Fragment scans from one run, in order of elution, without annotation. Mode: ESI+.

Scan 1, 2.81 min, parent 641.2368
121.061:5 145.063:5 201.054:11 265.085:10 293.081:23 294.085:5 297.112:4 307.097:37 308.098:8 323.090:7 325.107:100 326.108:22 351.087:60 352.090:11 380.112:5 460.175:5 462.190:12 602.023:4

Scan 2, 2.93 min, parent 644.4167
121.064:68 145.064:30 149.059:55 156.076:63 175.036:46 201.054:30 299.126:19 308.066:100 309.074:25 325.107:46 351.088:79 352.092:64 488.166:23 493.345:19 528.348:18 602.019:52 626.424:44 627.426:20

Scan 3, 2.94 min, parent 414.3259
91.049:17 112.074:100 124.110:21 140.105:16 147.114:20 160.068:14 160.116:18 161.132:34 162.134:27 207.102:17 251.093:28 253.194:32 255.208:27 271.205:23 273.220:81 349.165:15 396.321:20 398.341:19

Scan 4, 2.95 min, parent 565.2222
147.044:10 148.058:5 235.073:4 236.074:5 237.097:5 245.056:5 247.078:7 263.071:22 264.069:9 265.086:18 282.111:19 291.064:100 292.067:33 339.217:5 428.146:15 429.150:4 446.160:4

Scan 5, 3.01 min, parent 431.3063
113.059:8 123.078:8 133.099:8 140.106:10 142.124:11 145.099:8 161.132:73 162.128:28 163.110:11 253.200:13 255.209:70 273.221:73 274.225:28 396.337:9 412.327:10 414.335:100 415.337:31 416.334:12

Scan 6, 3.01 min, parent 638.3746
128.070:67 129.073:13 142.087:37 149.133:13 161.130:15 255.211:26 265.082:17 281.226:19 293.077:20 299.230:12 307.097:21 325.106:100 326.110:17 351.085:44 572.363:14 574.371:52 602.020:23 605.387:15

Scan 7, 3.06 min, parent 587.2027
127.040:15 133.089:14 159.121:18 195.135:15 201.181:14 337.206:16 339.228:14 475.992:15 493.997:18 513.180:14 558.018:100

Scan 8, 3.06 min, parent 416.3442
105.065:14 145.101:15 157.104:16 159.114:24 161.130:99 167.069:21 181.051:16 189.000:15 189.161:12 215.179:17 255.210:52 273.220:100 274.224:17 302.990:12 319.115:12 337.202:16 398.341:59 399.347:20

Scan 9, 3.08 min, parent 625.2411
325.107:8 351.086:4 393.971:5 477.989:6 540.007:15 541.010:4 558.017:5 622.028:100 623.032:32

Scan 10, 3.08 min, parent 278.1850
91.052:19 105.069:31 117.068:30 129.068:14 155.084:29 178.077:27 179.084:39 191.085:100 192.090:28 193.101:18 203.085:31 204.091:37 205.100:70 217.100:14 218.108:73 233.132:81 234.136:16 278.189:27

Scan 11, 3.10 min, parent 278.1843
91.052:21 105.068:36 117.068:40 129.068:17 155.084:28 178.077:29 179.084:34 191.085:100 192.090:27 193.100:17 203.085:35 204.092:28 205.100:51 217.100:14 218.108:67 219.112:12 233.132:51 234.136:12

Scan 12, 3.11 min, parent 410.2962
97.061:6 114.091:9 121.064:13 124.110:5 155.083:5 171.081:12 173.095:10 193.117:5 247.085:8 267.171:7 289.025:5 339.217:14 340.235:6 387.203:7 392.286:13 393.294:8 394.295:5 410.302:100

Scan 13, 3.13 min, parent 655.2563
121.059:10 137.057:7 145.029:15 147.043:12 177.054:100 201.055:11 250.026:6 265.085:7 272.129:9 297.115:6 307.103:13 325.105:51 326.106:10 342.131:7 351.088:33 462.186:9 493.206:6 653.303:9

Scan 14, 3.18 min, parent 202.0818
91.052:7 103.053:31 115.052:26 116.056:5 117.069:51 118.072:6 127.052:36 128.058:5 131.047:4 145.063:100 146.065:11 155.059:86 156.064:12

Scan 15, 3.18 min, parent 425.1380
121.064:11 164.072:4 177.051:4 224.067:100 225.070:14

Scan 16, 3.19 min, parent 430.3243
112.075:23 161.131:15 271.206:13 412.320:100 413.324:32 414.327:6

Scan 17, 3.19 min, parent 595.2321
121.065:17 147.042:18 207.081:7 235.074:7 253.091:7 263.065:11 267.102:16 277.084:15 278.091:5 293.082:11 295.096:100 296.100:16 321.075:38 322.072:5 432.177:9 433.184:7

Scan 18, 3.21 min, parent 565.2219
121.064:15 147.043:7 164.067:4 171.043:6 223.073:6 237.090:12 247.076:24 248.078:6 263.071:17 264.072:5 265.086:100 266.088:19 291.066:50 292.068:12 402.171:11 403.174:5

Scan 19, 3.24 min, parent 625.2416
121.063:5 201.054:6 265.085:6 293.080:13 307.096:23 308.100:4 325.107:59 326.110:12 351.086:35 352.090:7 393.970:5 462.190:8 477.989:7 540.006:17 541.009:5 558.017:6 622.029:100 623.032:35

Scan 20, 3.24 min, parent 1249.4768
299.127:5 307.098:6 325.106:100 326.110:24 351.087:46 352.088:7 462.191:67 463.193:24 464.197:7 488.169:10 489.174:5 625.252:77 626.260:34 627.259:8

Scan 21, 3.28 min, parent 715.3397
87.041:26 123.077:21 177.051:30 183.991:20 257.063:21 333.070:37 351.070:28 353.099:24 353.185:28 493.147:20 541.096:25 542.077:26 553.286:23 588.147:20 641.317:21 664.153:29 679.172:54 713.337:100

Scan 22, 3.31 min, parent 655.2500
121.063:11 145.028:7 151.074:6 177.053:40 201.053:13 265.083:9 293.080:17 294.079:5 297.112:7 307.096:30 308.069:12 309.069:5 323.090:8 325.106:100 326.112:17 351.084:76 352.088:22 488.175:6

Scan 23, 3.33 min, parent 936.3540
121.063:13 263.066:16 375.087:13 376.091:8 471.147:30 472.143:7 497.120:8 512.170:16 538.150:21 608.223:9 634.206:38 635.214:25 675.239:9 771.295:53 772.290:42 799.289:100 800.289:45 801.303:19

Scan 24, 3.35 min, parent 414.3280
121.099:13 124.110:9 126.126:15 133.099:12 145.100:13 147.116:20 157.100:32 159.116:22 175.111:16 197.132:10 211.148:11 253.194:100 254.198:21 271.206:68 272.208:13 396.326:95 397.328:28 412.319:8

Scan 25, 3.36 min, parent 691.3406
119.082:5 131.087:8 147.117:9 151.114:6 157.098:5 161.133:8 179.146:10 211.076:5 275.199:44 338.120:5 349.236:100 350.240:16 488.102:5 540.004:10 582.020:6 602.033:11 648.985:6 649.987:6

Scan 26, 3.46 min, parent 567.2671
110.039:4 123.040:5 194.933:4 203.144:5 209.074:6 229.072:8 247.130:6 259.078:11 265.139:4 267.092:4 285.111:6 291.067:5 365.223:7 381.191:9 567.275:100

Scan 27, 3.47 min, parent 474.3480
131.084:9 145.098:4 149.095:20 161.132:32 162.133:5 163.111:12 255.211:37 256.213:10 273.221:100 274.223:19 385.309:26 386.314:7 396.328:16 397.325:8 414.336:92 415.339:26 456.347:15 457.349:4

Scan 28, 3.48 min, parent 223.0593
151.024:6 162.969:5 164.982:5 169.034:13 170.032:4 171.014:8 191.001:70 191.997:15 192.996:9 196.973:7 198.987:5 207.032:53 208.034:19 209.011:100 210.013:21 211.005:8 214.990:5

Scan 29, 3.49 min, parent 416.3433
107.084:5 114.090:7 124.110:7 126.126:11 135.116:6 145.100:7 147.116:17 159.116:11 161.131:100 162.135:12 163.111:5 173.132:7 255.210:70 256.214:14 273.221:86 274.224:18 398.341:88 399.344:25

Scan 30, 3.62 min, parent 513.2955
93.069:18 105.067:15 121.102:18 131.083:19 133.100:30 135.115:22 137.095:12 145.101:13 147.115:26 149.134:14 161.134:36 171.114:23 175.148:28 231.208:22 241.193:21 259.204:100 260.212:23 351.254:18

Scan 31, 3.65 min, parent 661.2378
559.221:29 560.223:10 561.211:5 562.229:4 587.214:11 588.216:9 602.020:6 619.240:100 620.241:47 621.239:20

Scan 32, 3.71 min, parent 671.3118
121.063:5 164.078:5 188.981:4 189.009:4 228.056:8 265.130:5 293.055:5 344.148:18 347.097:9 365.102:10 366.110:5 371.169:4 402.224:6 421.135:9 422.134:5 509.274:100 510.278:35 669.307:7

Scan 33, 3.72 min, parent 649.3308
109.100:11 121.099:20 123.112:10 133.101:12 135.117:32 137.130:9 145.101:15 147.115:11 149.130:15 161.128:10 173.131:17 205.191:12 215.180:79 233.190:100 234.193:17 251.198:13 307.227:26 325.235:17

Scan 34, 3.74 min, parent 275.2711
88.072:14 102.088:15 103.094:5 105.067:4 106.085:33 109.062:6 137.062:7 212.238:14 213.238:4 230.248:26 256.262:100 257.264:22

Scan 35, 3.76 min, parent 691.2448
471.107:66 513.183:38 514.178:40 529.146:73 530.157:55 540.016:52 573.187:39 601.228:82 602.016:67 602.216:52 622.028:46 632.253:95 634.245:41 660.244:70 661.243:52 673.246:43 676.240:100 677.238:60

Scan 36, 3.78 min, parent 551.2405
93.069:6 107.085:7 121.099:15 123.115:8 133.101:7 135.115:31 145.100:7 147.114:12 149.131:20 159.115:13 173.130:14 205.194:8 215.179:66 216.183:14 233.189:100 234.193:19 307.227:9 325.238:16

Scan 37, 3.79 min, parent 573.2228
212.981:5 230.995:11 237.108:5 249.008:7 253.015:4 341.057:9 347.219:100 348.220:20 389.228:6 439.250:4 475.259:4

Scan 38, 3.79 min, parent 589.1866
84.958:13 162.986:22 182.999:17 240.972:18 264.967:41 282.978:78 284.970:13 289.147:71 300.989:100 301.994:16 307.158:59 325.166:18 357.015:21 363.187:22 375.024:45 529.174:16 558.023:15 571.181:14

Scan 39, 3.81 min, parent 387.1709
93.069:12 103.053:6 105.069:100 106.056:5 106.073:8 107.085:5 121.065:13 129.052:4

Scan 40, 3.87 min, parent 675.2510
573.237:20 574.235:13 575.234:5 601.226:10 602.229:4 603.230:6 633.178:6 633.256:100 634.259:48 635.261:26 636.259:6

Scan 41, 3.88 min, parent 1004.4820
177.033:6 179.049:30 181.045:5 193.119:12 213.135:4 233.056:19 267.159:30 275.202:6 307.227:23 308.041:7 308.092:100 308.230:7 309.082:8 310.086:9 499.343:7 500.340:9 517.350:9 986.484:5

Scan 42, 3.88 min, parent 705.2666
293.196:4 536.170:4 544.177:7 614.231:3 615.235:5 631.240:6 632.247:4 643.237:4 644.005:5 673.204:4 673.252:10 674.235:7 675.260:5 688.275:6 690.249:8 705.276:100

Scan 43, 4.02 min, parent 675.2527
497.183:14 498.186:7 556.196:7 557.202:12 616.216:10 617.220:5 643.240:56 644.246:100 645.250:60 646.251:27 647.250:6 657.255:62 658.257:28 659.259:16

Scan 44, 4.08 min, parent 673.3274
196.060:4 499.177:4 511.282:10 556.196:4 557.189:8 557.236:5 558.203:5 602.023:6 616.213:6 617.222:6 643.252:16 644.247:38 645.249:21 646.240:9 657.212:5 657.261:39 658.263:7 673.337:100

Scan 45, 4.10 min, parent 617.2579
203.052:6 265.010:6 283.018:100 284.023:8 335.257:42 336.262:12 540.008:10

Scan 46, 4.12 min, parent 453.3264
107.085:18 119.085:31 133.099:32 135.116:22 145.100:38 159.117:37 161.131:19 173.133:22 187.146:47 189.162:71 191.178:18 201.164:100 203.178:15 213.162:31 215.178:46 219.173:41 261.185:18 407.333:32

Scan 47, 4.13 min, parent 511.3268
163.068:27 189.164:45 213.082:28 213.163:32 237.105:30 257.192:30 320.987:26 371.651:26 435.099:29 467.354:100 468.356:50

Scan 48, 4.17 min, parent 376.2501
125.070:13 126.054:8 208.144:23 209.129:78 210.129:11 218.127:16 219.113:11 274.191:5 275.175:40 276.180:8 292.203:100 293.188:50 294.190:10 302.184:93 303.186:21 358.245:9

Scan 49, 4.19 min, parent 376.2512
125.070:10 126.054:8 191.117:5 208.143:21 209.129:67 210.128:10 218.128:32 219.112:8 274.191:5 275.174:42 276.177:7 292.201:95 293.187:53 294.191:9 302.185:100 303.188:17 358.248:8

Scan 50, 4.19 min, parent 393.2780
209.127:7 275.175:5 292.201:12 293.185:11 302.186:16 303.188:4 376.259:100 377.262:21

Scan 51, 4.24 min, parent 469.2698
93.069:37 97.026:22 101.022:15 105.067:15 109.099:21 119.086:19 121.100:38 127.037:20 131.085:17 133.099:26 135.115:24 145.099:25 147.115:16 159.116:25 173.130:16 215.180:28 233.187:20 307.226:100

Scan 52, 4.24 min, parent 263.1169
91.052:7 95.083:6 97.027:10 98.974:26 105.069:14 110.973:7 112.990:19 116.985:8 128.984:8 131.000:100 132.003:6 134.996:9 149.011:82 161.011:8 167.021:36 177.007:9 191.019:12 203.020:11

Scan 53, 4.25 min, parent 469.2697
93.068:32 95.083:22 97.027:50 101.022:25 105.067:26 107.084:26 109.099:24 119.084:22 121.099:58 127.038:31 131.084:20 133.100:27 135.116:33 145.100:27 147.117:20 173.130:22 215.179:30 307.226:100

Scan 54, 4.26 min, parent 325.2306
91.052:51 93.068:78 95.084:60 105.068:57 107.084:87 117.068:36 119.084:57 121.100:77 131.084:100 133.100:69 135.115:99 145.100:89 147.116:34 149.131:52 159.116:80 173.132:66 215.179:81 233.189:48

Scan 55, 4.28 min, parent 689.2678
497.184:9 498.182:7 556.193:14 557.201:18 558.199:8 629.219:5 630.229:12 631.232:5 643.238:6 644.247:5 657.257:43 658.261:100 659.264:53 660.266:27 661.274:7 671.271:51 672.274:22 673.275:15

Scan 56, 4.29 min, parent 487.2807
93.068:25 95.082:15 105.068:15 107.083:26 117.067:14 121.100:41 131.083:15 133.101:26 135.117:52 145.101:25 147.115:19 149.132:34 159.115:35 173.132:29 215.177:100 216.183:15 233.189:65 307.227:25

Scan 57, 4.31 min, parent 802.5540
280.263:13 298.272:11 299.275:6 316.238:7 316.284:100 317.289:19

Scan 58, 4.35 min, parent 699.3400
131.083:8 209.073:6 247.176:6 259.083:12 271.127:7 311.146:7 335.254:11 365.105:23 421.122:8 535.291:7 537.305:100 538.303:15 617.212:7 625.315:12

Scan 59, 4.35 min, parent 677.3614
109.100:7 121.100:7 135.116:9 149.130:9 159.116:9 161.131:7 163.147:8 173.132:9 177.163:6 187.147:11 243.211:23 244.216:7 261.221:100 262.224:18 279.232:7 335.258:26 353.268:21 622.038:6

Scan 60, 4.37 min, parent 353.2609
93.068:44 95.083:95 105.069:25 107.084:60 109.099:50 121.100:51 131.085:40 133.100:30 135.116:57 145.100:49 149.130:50 159.117:37 163.147:24 173.130:40 187.147:31 243.209:26 261.219:100 262.224:27

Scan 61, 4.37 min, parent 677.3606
95.084:6 109.099:7 121.099:10 123.115:7 135.115:12 147.114:5 149.131:13 159.116:6 161.131:7 163.147:8 173.131:10 187.147:8 243.209:22 261.220:100 262.224:17 279.230:7 335.257:25 353.268:18

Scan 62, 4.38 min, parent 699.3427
156.035:8 228.058:10 277.138:34 278.137:4 293.051:5 358.164:100 358.665:39 359.166:15 360.159:4 365.104:10 421.132:4 537.301:73 538.308:20 539.310:4 696.343:5 697.358:4

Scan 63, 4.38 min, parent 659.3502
95.084:7 97.027:18 107.084:6 109.026:7 109.100:8 121.099:9 127.038:16 135.114:8 145.048:13 159.115:7 161.130:7 173.131:8 183.064:10 243.209:7 261.220:29 335.256:100 336.261:24 363.250:6

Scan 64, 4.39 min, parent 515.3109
93.068:17 95.084:15 107.084:17 109.100:26 121.099:22 123.115:16 131.083:20 133.099:13 135.115:27 149.130:24 159.114:20 161.131:17 163.146:15 173.132:14 243.210:25 261.220:100 262.222:14 335.256:21

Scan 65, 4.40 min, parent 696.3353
156.037:6 228.058:9 243.208:7 261.220:28 262.223:4 277.138:25 293.051:9 311.060:5 321.045:5 335.258:10 353.267:8 358.164:100 358.666:31 359.169:12 421.131:4 537.303:46 538.307:7

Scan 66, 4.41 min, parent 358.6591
98.974:28 130.999:96 140.985:26 149.011:100 158.997:39 167.024:49 177.005:74 189.008:22 191.021:58 195.014:22 219.016:25 228.059:22 233.032:25 237.025:23 293.056:45 311.061:27 317.180:69 335.189:30

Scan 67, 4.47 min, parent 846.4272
107.083:9 119.083:100 120.088:12 135.057:6 135.078:56 147.063:8 281.093:4 281.139:31 415.209:82 416.212:19 417.217:6 437.192:10 617.238:6

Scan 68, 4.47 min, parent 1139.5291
190.999:6 209.010:6 261.222:15 335.255:13 561.273:100 562.278:29 563.276:8

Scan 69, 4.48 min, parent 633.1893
198.968:20 231.001:9 233.014:11 262.929:9 270.958:9 280.939:8 298.949:10 312.966:9 332.149:10 333.151:100 334.153:17 335.255:38 336.968:9 354.981:13 371.977:10 372.988:34 374.995:18 407.190:14

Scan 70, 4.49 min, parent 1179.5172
249.001:5 341.050:7 375.251:100 376.252:25 583.253:8 601.265:86 602.270:27 603.264:8

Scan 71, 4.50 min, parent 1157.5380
109.099:10 123.115:9 135.116:7 149.136:9 191.000:9 243.210:32 261.220:76 262.223:13 335.260:38 353.270:100 354.279:10 427.277:7 443.284:12 561.280:48 562.273:13 563.270:7 617.232:8 705.523:8

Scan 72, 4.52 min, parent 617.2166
95.083:5 183.001:5 184.073:4 203.053:10 264.970:10 282.981:27 283.017:100 300.988:29 317.176:28 318.181:6 335.190:16 337.271:38 338.273:8 391.217:7 477.990:8 540.003:13 557.203:6 558.018:7

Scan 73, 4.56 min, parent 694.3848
123.115:11 147.116:13 196.112:10 243.210:23 261.219:92 262.223:29 277.137:38 293.055:32 311.065:11 317.175:14 321.049:10 335.255:17 353.270:25 358.163:100 358.667:28 359.168:16 455.109:10 615.323:16

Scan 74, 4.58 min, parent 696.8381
121.102:6 135.116:5 149.130:6 159.115:8 163.060:8 228.063:7 261.222:22 277.138:17 293.056:9 321.046:5 335.191:6 335.260:6 347.092:8 353.265:8 358.165:36 358.667:19 537.305:100 538.301:19

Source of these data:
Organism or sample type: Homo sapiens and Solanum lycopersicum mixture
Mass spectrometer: maXis
Study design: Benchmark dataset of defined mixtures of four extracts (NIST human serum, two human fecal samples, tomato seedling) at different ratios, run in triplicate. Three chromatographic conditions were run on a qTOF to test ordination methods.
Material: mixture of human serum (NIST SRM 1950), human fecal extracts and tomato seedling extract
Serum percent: 0
Extract: 70/30 methanol/water, SPE Oasis HLB
Dataset: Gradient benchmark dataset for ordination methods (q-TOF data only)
